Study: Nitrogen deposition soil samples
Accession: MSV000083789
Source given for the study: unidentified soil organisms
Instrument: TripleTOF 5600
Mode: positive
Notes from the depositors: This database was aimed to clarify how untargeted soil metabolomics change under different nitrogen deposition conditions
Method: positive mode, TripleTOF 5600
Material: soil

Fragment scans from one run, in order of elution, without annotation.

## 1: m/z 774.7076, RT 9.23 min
74.0979, 38 | 364.3484, 5 | 364.3697, 10 | 381.3817, 36 | 384.3303, 19 | 401.3533, 23 | 645.5972, 9 | 645.6499, 17 | 663.6332, 5 | 665.5884, 88 | 665.6320, 5 | 683.5803, 20 | 683.6163, 7 | 683.6398, 9 | 701.6152, 96 | 726.5873, 12 | 726.6117, 22 | 756.5259, 6 | 774.7099, 100

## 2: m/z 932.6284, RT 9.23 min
83.0853, 3 | 111.0800, 13 | 129.0908, 51 | 239.1578, 11 | 257.1751, 21 | 367.2451, 13 | 384.3189, 10 | 385.2443, 3 | 427.3139, 11 | 513.3294, 12 | 648.6478, 13 | 879.6113, 10 | 915.5935, 5 | 932.6224, 100

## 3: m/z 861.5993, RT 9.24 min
118.1232, 4 | 153.1261, 5 | 169.1331, 1 | 171.1374, 2 | 212.1647, 4 | 240.1593, 19 | 258.1657, 1 | 321.2531, 6 | 323.2489, 1 | 339.2654, 3 | 357.2773, 1 | 410.2910, 1 | 428.2997, 1 | 491.3747, 4 | 509.4036, 3 | 527.4043, 3 | 545.4095, 2 | 552.4026, 2 | 570.4120, 1 | 580.4103, 2 | 598.4267, 43 | 666.5820, 1 | 679.5278, 39 | 680.5566, 1 | 697.5316, 14 | 715.5379, 100 | 716.5498, 2 | 751.5408, 3 | 808.6049, 1 | 825.5577, 1 | 826.5590, 4 | 843.5699, 2 | 843.6005, 1 | 861.6016, 38

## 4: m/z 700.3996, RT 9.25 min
100.1127, 8 | 117.1390, 2 | 131.0858, 1 | 265.2485, 1 | 355.3046, 5 | 364.3580, 26 | 381.3819, 64 | 384.3234, 32 | 385.3291, 1 | 399.3247, 1 | 400.3393, 2 | 401.3506, 32 | 645.6241, 49 | 647.4852, 3 | 647.6075, 1 | 664.5772, 11 | 664.6259, 1 | 665.4295, 1 | 665.4911, 1 | 665.5403, 3 | 665.5929, 100 | 681.6455, 2 | 682.5548, 3 | 682.5865, 5 | 682.6282, 3 | 683.6033, 13

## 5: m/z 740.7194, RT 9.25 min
100.1139, 3 | 364.3604, 6 | 381.3811, 25 | 441.3940, 1 | 627.5857, 3 | 645.6268, 100 | 646.6243, 3 | 663.6395, 26 | 664.6174, 2 | 681.6460, 69 | 722.5986, 1

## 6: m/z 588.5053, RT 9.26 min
60.0464, 2 | 80.0481, 2 | 83.0859, 1 | 111.1150, 2 | 121.0966, 2 | 131.0842, 1 | 264.2637, 5 | 280.2638, 3 | 282.2735, 10 | 534.4949, 6 | 552.4944, 20 | 570.4420, 4 | 570.5037, 41 | 570.5364, 4 | 571.3644, 9 | 571.3948, 9 | 588.5117, 100

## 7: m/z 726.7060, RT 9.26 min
100.1119, 3 | 364.3510, 12 | 381.3859, 38 | 645.5746, 2 | 645.6276, 100 | 646.6390, 1 | 663.6359, 32 | 681.5975, 2 | 681.6497, 84 | 709.5194, 5

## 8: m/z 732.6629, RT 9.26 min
80.0500, 2 | 122.0949, 1 | 145.0982, 2 | 171.1170, 3 | 280.2591, 4 | 355.3000, 4 | 364.3537, 12 | 381.3798, 15 | 381.3966, 12 | 384.3297, 51 | 401.3542, 28 | 401.3826, 2 | 552.4603, 5 | 645.6290, 39 | 663.6449, 7 | 665.5603, 18 | 665.5932, 100 | 665.6512, 4 | 679.5194, 17 | 683.6113, 23 | 696.6157, 6 | 701.5970, 26 | 701.6309, 33 | 714.5626, 9 | 714.5944, 3 | 715.6350, 5 | 726.5797, 13 | 726.6213, 39

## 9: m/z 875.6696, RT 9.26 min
100.1131, 2 | 116.9662, 1 | 153.1324, 2 | 175.1143, 2 | 195.0361, 20 | 240.1659, 1 | 364.3662, 2 | 381.3816, 10 | 411.3593, 1 | 411.3794, 3 | 412.3712, 3 | 413.3699, 1 | 645.6281, 100 | 646.6248, 3 | 663.6204, 5 | 663.6420, 18 | 663.6716, 4 | 681.5994, 4 | 681.6473, 98 | 681.6904, 4 | 682.6840, 6 | 719.5889, 3 | 839.6035, 7 | 857.5837, 4

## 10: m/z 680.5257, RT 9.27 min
86.0972, 3 | 100.1117, 2 | 213.1610, 1 | 217.1568, 6 | 310.3005, 1 | 330.2367, 2 | 364.3563, 7 | 379.3655, 2 | 381.3837, 24 | 419.3650, 5 | 447.3554, 8 | 464.3876, 2 | 465.3613, 1 | 491.3557, 1 | 546.4089, 1 | 546.4328, 2 | 564.4333, 6 | 627.4728, 3 | 627.6106, 1 | 635.5087, 1 | 644.6003, 3 | 644.6327, 1 | 645.4688, 4 | 645.5231, 2 | 645.6251, 100 | 645.7063, 1 | 662.5487, 1 | 662.6086, 4 | 663.5045, 21 | 663.6366, 26 | 680.5327, 3

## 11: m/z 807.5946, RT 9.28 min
72.0819, 1 | 231.1754, 1 | 237.1819, 1 | 335.1857, 1 | 369.3114, 1 | 385.2390, 3 | 399.2603, 4 | 409.3151, 3 | 420.3531, 3 | 427.3479, 2 | 451.3184, 1 | 478.3508, 4 | 478.3713, 6 | 480.3735, 7 | 498.3261, 31 | 498.3750, 6 | 523.3862, 2 | 547.4621, 5 | 577.4388, 9 | 588.4923, 5 | 694.5148, 7 | 702.6419, 10 | 753.6141, 5 | 789.5300, 6 | 789.5651, 8 | 807.5916, 100

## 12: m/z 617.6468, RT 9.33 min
80.0492, 13 | 121.1049, 8 | 308.2881, 29 | 308.2990, 32 | 310.3116, 42 | 321.2986, 24 | 332.2980, 100 | 333.2930, 92 | 334.2759, 13 | 334.2975, 81 | 462.9460, 39

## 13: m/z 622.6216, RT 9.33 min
69.0706, 3 | 81.0702, 3 | 83.0862, 4 | 84.0898, 2 | 85.1016, 2 | 95.0866, 3 | 97.1019, 4 | 98.1036, 3 | 109.1007, 2 | 110.1036, 2 | 111.1156, 3 | 112.1196, 2 | 114.0924, 2 | 121.0998, 2 | 123.1167, 2 | 135.1156, 3 | 136.1207, 2 | 137.1260, 2 | 149.1310, 3 | 150.1340, 3 | 164.1520, 2 | 178.1665, 2 | 199.1884, 2 | 275.2753, 4 | 276.2774, 14 | 277.2796, 8 | 278.2829, 3 | 293.2851, 6 | 294.2844, 13 | 295.2886, 14 | 296.2973, 5 | 310.3115, 21 | 311.3139, 66 | 312.3160, 100 | 313.3200, 40 | 622.6174, 3

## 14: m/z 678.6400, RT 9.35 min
60.0834, 17 | 72.0833, 3 | 86.0959, 28 | 93.0723, 10 | 123.1157, 16 | 185.1638, 24 | 231.1670, 100 | 310.3002, 94 | 310.3173, 47 | 310.3370, 19 | 332.2861, 87 | 332.3117, 13 | 337.3152, 26 | 351.3153, 33 | 369.1220, 14 | 369.3866, 7 | 395.1946, 35 | 419.3660, 66 | 448.3717, 60 | 565.4493, 59 | 625.4973, 9 | 661.4417, 37

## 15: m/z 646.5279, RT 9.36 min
83.0896, 3 | 88.0756, 3 | 95.0878, 1 | 97.1028, 4 | 100.0744, 1 | 100.1176, 2 | 114.0915, 3 | 121.0976, 6 | 135.1181, 5 | 143.1266, 4 | 150.1368, 4 | 227.1231, 1 | 284.2972, 84 | 284.3246, 4 | 285.2999, 100 | 286.3000, 52 | 295.2875, 3 | 310.3121, 1 | 311.3170, 15 | 319.2911, 4 | 320.2925, 7 | 320.3102, 1 | 337.3302, 11 | 364.3520, 1 | 423.3650, 3 | 423.3926, 2 | 441.4135, 5 | 611.4863, 16

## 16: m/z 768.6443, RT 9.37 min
80.0514, 6 | 97.1061, 5 | 111.0829, 5 | 133.0690, 4 | 137.1289, 4 | 212.2079, 5 | 275.2681, 14 | 277.1812, 7 | 284.2867, 4 | 284.3034, 13 | 295.2306, 6 | 301.2076, 8 | 309.1949, 4 | 310.3149, 59 | 313.2664, 4 | 371.3316, 4 | 396.1752, 4 | 397.3494, 10 | 399.3246, 9 | 413.3262, 4 | 417.3244, 18 | 423.3302, 11 | 423.3622, 4 | 425.3407, 4 | 441.3522, 28 | 441.3880, 16 | 457.3773, 7 | 459.3436, 100 | 465.1727, 9 | 467.3769, 56 | 467.4267, 9 | 732.6235, 9 | 733.4952, 9 | 733.5203, 6 | 750.5963, 49 | 751.5262, 18

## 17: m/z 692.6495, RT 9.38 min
83.0866, 1 | 95.0866, 2 | 97.1019, 3 | 111.1160, 6 | 123.1157, 9 | 135.1127, 4 | 226.2173, 4 | 251.2379, 4 | 275.2790, 6 | 293.2814, 12 | 310.3102, 100 | 329.3254, 5 | 347.3257, 12 | 347.3412, 10 | 365.3411, 99 | 383.3519, 25 | 657.4855, 4 | 657.5235, 7 | 674.5516, 4 | 674.5791, 7

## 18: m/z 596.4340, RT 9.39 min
57.0720, 3 | 69.0706, 2 | 72.0893, 2 | 81.0731, 2 | 82.0764, 2 | 83.0889, 2 | 97.0649, 3 | 97.0989, 5 | 109.1021, 4 | 119.0857, 2 | 122.1064, 4 | 125.0997, 2 | 133.1009, 3 | 135.1148, 2 | 136.1161, 3 | 142.1224, 2 | 164.1586, 1 | 169.1528, 1 | 228.2625, 2 | 276.2744, 6 | 278.2805, 5 | 284.2949, 88 | 285.2970, 100 | 286.3000, 76 | 287.3005, 32 | 293.2808, 1 | 294.2853, 12 | 296.2933, 12 | 310.3043, 11 | 310.3225, 8 | 311.3119, 50 | 312.3174, 46 | 313.3197, 27 | 417.3678, 2 | 543.4304, 5 | 560.4895, 5

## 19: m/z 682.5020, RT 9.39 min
86.0974, 3 | 100.1131, 5 | 101.1160, 1 | 133.0643, 2 | 147.0809, 2 | 163.0766, 1 | 227.1790, 2 | 245.1860, 8 | 293.2875, 1 | 310.3095, 6 | 358.2727, 2 | 364.3580, 5 | 365.3607, 5 | 381.3838, 19 | 382.3882, 24 | 393.3560, 1 | 421.3441, 4 | 439.3554, 2 | 552.4176, 2 | 552.4371, 3 | 637.5234, 2 | 645.6281, 2 | 646.6298, 100 | 664.5479, 1 | 664.6433, 26 | 664.6918, 1 | 665.4810, 1 | 665.5186, 16

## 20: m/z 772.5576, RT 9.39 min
86.0997, 3 | 100.1149, 5 | 107.0878, 3 | 139.1118, 3 | 159.1191, 2 | 184.0731, 2 | 195.1344, 2 | 227.1574, 3 | 293.2131, 4 | 364.3528, 9 | 365.3600, 11 | 381.3616, 3 | 381.3862, 35 | 382.3726, 9 | 382.3932, 42 | 393.3494, 6 | 401.2632, 2 | 427.3663, 6 | 441.2964, 5 | 461.3212, 6 | 463.3484, 4 | 481.2989, 4 | 623.4323, 16 | 637.4442, 9 | 646.6339, 34 | 646.6671, 4 | 655.4543, 51 | 687.4826, 4 | 701.5220, 6 | 705.4790, 10 | 705.5019, 7 | 705.5261, 6 | 719.5805, 5 | 737.5732, 6 | 755.5880, 3 | 772.5580, 100

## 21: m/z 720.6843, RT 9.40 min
83.0869, 2 | 106.0741, 2 | 151.1165, 2 | 244.1800, 2 | 259.1997, 1 | 310.3065, 3 | 356.2992, 4 | 357.3095, 2 | 357.3474, 3 | 368.2968, 2 | 375.3622, 2 | 375.3718, 2 | 384.3197, 3 | 384.3370, 7 | 385.3284, 21 | 386.3319, 17 | 393.3742, 10 | 401.3521, 6 | 402.3544, 21 | 403.3572, 13 | 410.4083, 1 | 411.3189, 2 | 411.3373, 6 | 411.3859, 22 | 460.3872, 2 | 666.6068, 10 | 667.5364, 2 | 667.6028, 100 | 667.6913, 2 | 668.6202, 5 | 685.5767, 3 | 685.6212, 20 | 685.6757, 2 | 702.5773, 4 | 703.4924, 2 | 703.6196, 43

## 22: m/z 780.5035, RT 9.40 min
57.0718, 3 | 71.0884, 8 | 105.0776, 3 | 113.1324, 8 | 141.1265, 37 | 267.1594, 23 | 285.1680, 4 | 310.3106, 12 | 355.3031, 3 | 425.2910, 52 | 435.3247, 5 | 453.3755, 19 | 471.3855, 26 | 583.4158, 100 | 601.4315, 8 | 667.5939, 13 | 681.6529, 20 | 745.5079, 5 | 780.5122, 22

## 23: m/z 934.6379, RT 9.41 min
219.1671, 1 | 219.1760, 1 | 260.1735, 2 | 310.3145, 1 | 415.1762, 18 | 471.2405, 18 | 527.2601, 3 | 527.2983, 28 | 563.2225, 17 | 581.2357, 22 | 583.3748, 7 | 589.4749, 1 | 607.4954, 1 | 619.2839, 17 | 619.3239, 2 | 637.2938, 24 | 639.4218, 8 | 675.3332, 8 | 675.3621, 12 | 693.3217, 3 | 693.3641, 27 | 693.3987, 3 | 731.4069, 21 | 731.4345, 6 | 749.4249, 43 | 787.4870, 7 | 805.4817, 12 | 843.5298, 5 | 861.5350, 1 | 861.5574, 2 | 881.6395, 2 | 899.6089, 4 | 899.6530, 2 | 917.6323, 1 | 931.6318, 1 | 934.6381, 100

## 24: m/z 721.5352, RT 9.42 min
100.1122, 12 | 132.0893, 7 | 189.1638, 9 | 310.3011, 11 | 364.3534, 14 | 365.3462, 17 | 366.2163, 8 | 366.2342, 24 | 381.3700, 24 | 381.3843, 38 | 382.3869, 62 | 385.3446, 11 | 386.3355, 27 | 387.3209, 7 | 387.3430, 8 | 393.3484, 20 | 394.4037, 30 | 401.3536, 11 | 402.3529, 20 | 403.3623, 23 | 404.3552, 15 | 411.3163, 18 | 411.3672, 17 | 412.3260, 11 | 412.3897, 24 | 413.2687, 11 | 646.6333, 92 | 666.6070, 38 | 668.6072, 100 | 684.6345, 7 | 686.5854, 14 | 686.6483, 12 | 703.4644, 10 | 704.6056, 34 | 704.6329, 22 | 721.5359, 21

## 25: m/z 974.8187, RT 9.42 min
86.0941, 1 | 227.1708, 4 | 245.1864, 18 | 386.3349, 3 | 393.3468, 4 | 421.3342, 10 | 427.2862, 2 | 439.3455, 4 | 439.3625, 3 | 534.4172, 1 | 552.4332, 15 | 552.4626, 2 | 665.5164, 100

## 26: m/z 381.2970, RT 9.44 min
79.0570, 6 | 94.0662, 38 | 109.0983, 7 | 129.0719, 3 | 136.1095, 6 | 136.1259, 11 | 213.0915, 10 | 213.1065, 28 | 255.1394, 8 | 255.1524, 53 | 297.1972, 81 | 339.2431, 100 | 339.2689, 4

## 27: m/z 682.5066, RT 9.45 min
86.0975, 4 | 100.1130, 3 | 133.0646, 2 | 147.0813, 1 | 181.0865, 2 | 199.1820, 1 | 227.1770, 2 | 231.1718, 1 | 245.1849, 10 | 310.3091, 6 | 358.2692, 3 | 364.3564, 5 | 365.3607, 5 | 381.3844, 13 | 382.3860, 22 | 393.3482, 2 | 421.3441, 6 | 435.3554, 1 | 438.3595, 1 | 439.3505, 3 | 534.4185, 1 | 552.4374, 5 | 628.6056, 1 | 637.5371, 2 | 644.5872, 1 | 645.6275, 3 | 646.5710, 1 | 646.6304, 100 | 647.5066, 1 | 663.6567, 1 | 664.6394, 21 | 665.5194, 25

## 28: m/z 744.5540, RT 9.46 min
80.0498, 16 | 86.0992, 19 | 105.0724, 3 | 135.0750, 7 | 157.0501, 2 | 199.1930, 4 | 219.1755, 7 | 231.1668, 22 | 235.1314, 18 | 245.1851, 36 | 251.1719, 10 | 275.2751, 11 | 280.1687, 5 | 307.1753, 8 | 310.3116, 8 | 384.3379, 3 | 421.3407, 25 | 427.2844, 10 | 435.3266, 20 | 435.3468, 63 | 435.3894, 17 | 493.3779, 4 | 534.4230, 7 | 552.4357, 22 | 600.4411, 8 | 663.5693, 8 | 665.4924, 16 | 665.5112, 45 | 665.5439, 33 | 665.5647, 4 | 713.5035, 30 | 713.5385, 4 | 726.5535, 13 | 726.5783, 9 | 727.5545, 49 | 744.5477, 100

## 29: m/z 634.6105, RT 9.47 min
57.0721, 3 | 69.0737, 2 | 71.0875, 1 | 80.0502, 2 | 81.0720, 1 | 83.0858, 3 | 95.0834, 2 | 97.0993, 2 | 109.0984, 3 | 111.1185, 3 | 114.0943, 2 | 133.0887, 1 | 135.1153, 4 | 149.1268, 3 | 156.1425, 2 | 163.1539, 2 | 198.1885, 2 | 205.1951, 2 | 240.2365, 2 | 275.2690, 9 | 293.2824, 22 | 310.3089, 100 | 324.3398, 1 | 325.3300, 4 | 332.2241, 1 | 599.5065, 5 | 616.4634, 4 | 617.4409, 8

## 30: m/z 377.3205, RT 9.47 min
41.0424, 12 | 57.0724, 9 | 67.0554, 7 | 69.0709, 63 | 81.0700, 31 | 83.0849, 21 | 91.0540, 5 | 109.0984, 8 | 121.1015, 8 | 125.1293, 8 | 131.0815, 5 | 143.0822, 16 | 145.1019, 12 | 155.0833, 18 | 157.0990, 29 | 159.1161, 4 | 169.0979, 7 | 181.1006, 11 | 183.1180, 21 | 185.1371, 7 | 195.1164, 7 | 209.1335, 13 | 211.1524, 15 | 223.1428, 6 | 237.1645, 16 | 239.1858, 8 | 251.1780, 21 | 252.1863, 25 | 253.1947, 31 | 269.2251, 8 | 293.2150, 5 | 293.2279, 31 | 293.2426, 9 | 342.2973, 6 | 342.3113, 11 | 377.3163, 100

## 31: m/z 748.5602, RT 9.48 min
105.0709, 6 | 131.0823, 7 | 310.3091, 6 | 384.3307, 35 | 385.3264, 12 | 386.3303, 17 | 401.3520, 13 | 402.3556, 20 | 403.3615, 23 | 412.3600, 37 | 413.3475, 15 | 421.3654, 11 | 421.3981, 37 | 430.3787, 12 | 431.3919, 14 | 439.3567, 25 | 568.4806, 11 | 665.6011, 7 | 666.6038, 7 | 667.6025, 66 | 685.5986, 6 | 685.6413, 16 | 693.5867, 5 | 693.6235, 8 | 693.6518, 6 | 695.5428, 6 | 695.5969, 11 | 695.6335, 100 | 703.6158, 19 | 703.6530, 6 | 713.5108, 5 | 713.5317, 7 | 713.6117, 9 | 713.6339, 12 | 713.6662, 16 | 731.6521, 56

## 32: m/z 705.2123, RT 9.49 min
266.9980, 27 | 267.9993, 43 | 281.0498, 33 | 282.0545, 54 | 283.0611, 33 | 284.0526, 39 | 341.0151, 24 | 342.0220, 43 | 343.0211, 45 | 344.0210, 25 | 355.0750, 62 | 356.0684, 98 | 357.0701, 92 | 358.0616, 79 | 371.1082, 45 | 372.1029, 72 | 372.1196, 38 | 373.0887, 32 | 373.1032, 55 | 374.0812, 25 | 374.0973, 60 | 385.3279, 24 | 386.3383, 63 | 387.3389, 30 | 402.3561, 33 | 430.0966, 50 | 431.0847, 80 | 432.0850, 82 | 446.1152, 44 | 447.1175, 100 | 448.1093, 26 | 448.1318, 42 | 668.6053, 46 | 668.6235, 23 | 669.6002, 43 | 669.6121, 34

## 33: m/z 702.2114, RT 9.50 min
105.0706, 2 | 117.0713, 2 | 131.0839, 2 | 223.0641, 3 | 267.0011, 2 | 281.0532, 3 | 297.0819, 1 | 341.0186, 6 | 355.0708, 12 | 355.3023, 3 | 356.3023, 4 | 367.3057, 2 | 368.3022, 1 | 371.1012, 6 | 384.3274, 15 | 385.3300, 38 | 386.3444, 1 | 401.3538, 13 | 402.3569, 23 | 429.0896, 5 | 445.1208, 4 | 665.5963, 9 | 666.5977, 100 | 667.6148, 3 | 683.6083, 1 | 684.6119, 18 | 702.2117, 2

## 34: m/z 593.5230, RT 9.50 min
67.0574, 11 | 83.0894, 10 | 95.0864, 10 | 97.0592, 7 | 97.1003, 5 | 114.0959, 10 | 121.0988, 15 | 125.0923, 5 | 147.1152, 6 | 175.1455, 11 | 179.1831, 9 | 263.2300, 4 | 280.2645, 24 | 282.2786, 43 | 283.2863, 16 | 284.2944, 100 | 287.2428, 12 | 293.2840, 16 | 296.2485, 12 | 310.3037, 12 | 310.3186, 12 | 311.3122, 8 | 312.3137, 33 | 431.3803, 36 | 539.4503, 22 | 575.4404, 25 | 575.4948, 56

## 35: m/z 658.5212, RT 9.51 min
81.0723, 6 | 97.0641, 19 | 105.0686, 5 | 106.0710, 7 | 109.1043, 3 | 123.0807, 11 | 139.1468, 8 | 257.2274, 21 | 283.2650, 22 | 293.2090, 22 | 329.2487, 6 | 330.2823, 18 | 359.3053, 43 | 402.3717, 52 | 605.4182, 32 | 605.4911, 40 | 623.4766, 16 | 623.5101, 24 | 640.5386, 49 | 640.5781, 95 | 640.6228, 33 | 641.4481, 25 | 658.5218, 100

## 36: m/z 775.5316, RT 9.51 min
74.0981, 3 | 118.0706, 2 | 293.2090, 5 | 327.1683, 1 | 384.3238, 18 | 385.3203, 3 | 401.3563, 7 | 401.3694, 4 | 402.3491, 1 | 402.3703, 7 | 412.3578, 1 | 429.3673, 3 | 464.3325, 6 | 666.6073, 19 | 692.4905, 4 | 694.6114, 16 | 694.6387, 25 | 694.6741, 2 | 712.6429, 4 | 712.6693, 8 | 715.5492, 4 | 722.4933, 2 | 722.5674, 8 | 730.6614, 27 | 739.6480, 2 | 740.5991, 20 | 757.5967, 4 | 758.4581, 6 | 758.5231, 6 | 758.5553, 6 | 775.5414, 100

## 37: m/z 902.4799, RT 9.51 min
120.0808, 3 | 157.0751, 4 | 159.0933, 2 | 184.1348, 3 | 276.2682, 2 | 315.1180, 3 | 332.1562, 1 | 364.1541, 2 | 388.2189, 1 | 415.3072, 2 | 417.2683, 2 | 443.3076, 6 | 460.3055, 4 | 460.3326, 43 | 483.2281, 3 | 492.3497, 2 | 515.2558, 4 | 540.2559, 100 | 541.2663, 7 | 547.2881, 2 | 572.2731, 6 | 590.3696, 3 | 607.4036, 3 | 670.2938, 2 | 687.2869, 5 | 687.3292, 47 | 719.3345, 4 | 719.3741, 6 | 775.5638, 2 | 867.7174, 4 | 870.4451, 40 | 870.5073, 1 | 884.4439, 1 | 884.4825, 9 | 885.5574, 1 | 902.4826, 40

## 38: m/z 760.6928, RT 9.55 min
60.0819, 2 | 117.0701, 1 | 355.2989, 7 | 367.2985, 3 | 369.2494, 1 | 384.3240, 43 | 385.3337, 1 | 401.3480, 31 | 401.3702, 4 | 437.3305, 2 | 665.5385, 5 | 665.5964, 100 | 665.6447, 5 | 666.5829, 2 | 683.5602, 3 | 683.5895, 5 | 683.6091, 13 | 683.6374, 1 | 701.5704, 1 | 701.6091, 57 | 702.6271, 2 | 751.6205, 3 | 751.6636, 8 | 760.6880, 6 | 760.7031, 1

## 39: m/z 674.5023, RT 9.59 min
99.1155, 3 | 105.0696, 4 | 109.1041, 4 | 133.0666, 4 | 161.1359, 2 | 175.1494, 2 | 203.1787, 4 | 261.2169, 4 | 291.1986, 4 | 313.2687, 3 | 325.2788, 8 | 327.2853, 5 | 355.3028, 11 | 358.2996, 3 | 358.3129, 8 | 375.3360, 10 | 384.3155, 5 | 401.3562, 29 | 507.4119, 19 | 521.4221, 8 | 577.4569, 6 | 620.5502, 17 | 621.4390, 4 | 621.4865, 6 | 621.5112, 2 | 638.4852, 2 | 638.5726, 4 | 639.4991, 7 | 639.5319, 2 | 639.5505, 9 | 639.5811, 44 | 656.5336, 9 | 656.5995, 7 | 657.4050, 4 | 657.6042, 11 | 674.4958, 100

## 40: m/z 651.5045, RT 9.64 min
69.0727, 3 | 86.0984, 51 | 119.0857, 2 | 132.1030, 13 | 151.1130, 2 | 157.1330, 18 | 183.1161, 3 | 185.1277, 7 | 185.1361, 5 | 203.1378, 42 | 316.2241, 18 | 336.2977, 13 | 375.2405, 1 | 385.2422, 6 | 403.3898, 5 | 421.3772, 26 | 449.3732, 94 | 467.3808, 29 | 520.4034, 3 | 520.4160, 15 | 538.4069, 9 | 538.4291, 42 | 616.4789, 2 | 633.4947, 2 | 633.5161, 4 | 633.5907, 2 | 651.4987, 100
